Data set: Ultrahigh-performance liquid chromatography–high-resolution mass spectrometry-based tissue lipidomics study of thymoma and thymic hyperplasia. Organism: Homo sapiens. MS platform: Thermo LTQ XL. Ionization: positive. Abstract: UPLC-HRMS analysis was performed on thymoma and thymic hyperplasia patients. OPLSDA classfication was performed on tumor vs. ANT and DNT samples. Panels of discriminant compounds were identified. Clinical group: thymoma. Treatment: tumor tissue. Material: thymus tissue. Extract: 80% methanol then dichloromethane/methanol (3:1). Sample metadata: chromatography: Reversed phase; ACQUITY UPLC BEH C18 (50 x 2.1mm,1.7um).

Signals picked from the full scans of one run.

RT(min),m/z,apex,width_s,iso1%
7.21,758.516,6.7e4,13,-
7.21,758.433,2.3e4,11,42
7.21,760.532,1.7e4,9,-
7.21,537.166,1.4e4,11,-
7.21,758.320,1.3e4,14,109
7.21,198.686,1.3e4,8,-
7.21,759.704,1.2e4,7,-
7.21,758.282,1.1e4,10,56
7.21,796.521,1.1e4,13,45
7.21,758.275,1.1e4,11,57
7.21,758.306,1.0e4,14,133
7.21,758.207,9.8e3,10,-
7.21,758.261,9.8e3,16,58
7.21,758.215,8.1e3,5,-
7.21,759.817,7.0e3,11,-
7.21,813.543,6.1e3,31,-
7.21,760.856,6.0e3,10,-
7.21,761.095,6.0e3,12,-
7.21,198.695,5.7e3,16,-
7.23,189.895,1.6e4,17,-
7.23,770.058,1.4e4,9,-
7.23,762.593,1.1e4,9,-
7.23,758.224,1.1e4,13,-
7.23,794.605,8.5e3,13,-
7.23,759.788,7.0e3,15,-
7.24,702.577,3.9e4,12,-
7.24,273.493,1.6e4,18,-
7.24,838.544,1.6e4,18,-
7.24,758.416,1.4e4,8,109
7.24,758.345,1.4e4,12,-
7.24,758.739,1.2e4,6,49
7.24,846.539,1.1e4,16,-
7.24,1185.845,1.0e4,11,-
7.24,759.761,7.2e3,12,-
7.24,1142.268,5.5e3,13,-
7.26,784.630,3.9e4,5,40
7.26,784.470,1.3e4,12,-
7.26,192.855,1.1e4,13,-
7.26,820.581,1.0e4,11,-
7.26,760.659,6.1e3,7,168
7.26,192.977,5.7e3,10,-
7.27,784.487,2.1e4,12,56
7.27,196.794,1.9e4,6,-
7.27,784.685,1.8e4,12,-
7.27,784.665,1.6e4,17,48
7.27,198.685,1.6e4,15,-
7.27,682.557,1.2e4,7,-
7.27,900.550,1.1e4,13,70
7.27,742.573,9.2e3,14,-
7.27,196.399,9.0e3,14,-
7.27,1185.834,6.7e3,9,-
7.27,740.483,6.4e3,5,-
7.29,785.622,3.7e4,12,23
7.29,196.148,1.9e4,16,-
7.29,690.504,1.5e4,18,46
7.29,429.239,9.5e3,13,-
7.29,701.590,6.6e3,5,-
7.29,231.115,6.2e3,8,-
7.29,198.681,5.7e3,9,-
7.29,1198.343,5.6e3,5,-
7.30,196.799,2.1e4,11,-
7.30,736.584,1.8e4,13,43
7.30,783.069,7.9e3,8,-
7.30,1185.348,7.2e3,13,-
7.30,821.586,6.2e3,14,-
7.32,785.613,4.1e4,11,24
7.32,785.640,1.4e4,14,-
7.32,828.555,8.7e3,9,65
7.32,784.325,7.1e3,7,-
7.32,722.552,7.1e3,13,-
7.32,784.789,5.8e3,9,-
7.34,784.504,1.7e4,10,75
7.34,784.414,9.8e3,7,91
7.34,784.779,9.0e3,14,-
7.34,784.379,8.7e3,6,122
7.34,784.397,6.4e3,16,151
7.34,784.798,5.9e3,6,-
7.34,822.536,5.6e3,7,-
7.35,784.455,1.4e4,14,42
7.35,758.479,1.4e4,7,-
7.35,716.556,1.1e4,15,-
7.35,784.425,9.1e3,11,98
7.37,784.462,1.2e4,12,50
7.37,784.404,8.8e3,10,109
7.37,785.717,6.5e3,6,-
7.38,784.537,2.8e4,9,-
7.38,745.629,2.7e4,16,43
7.38,705.558,1.5e4,14,-
7.41,788.515,8.6e3,9,71
7.43,780.550,5.6e4,26,-
7.43,842.622,1.8e4,12,49
7.43,196.802,1.6e4,10,-
7.43,768.561,8.5e3,7,-
7.44,632.522,2.0e4,10,51
7.44,768.587,6.6e3,16,-
7.46,766.576,1.5e4,6,-
7.46,706.613,7.7e3,11,-
7.46,429.244,6.5e3,11,-
7.46,526.290,5.6e3,10,-
7.48,792.550,8.8e4,26,46
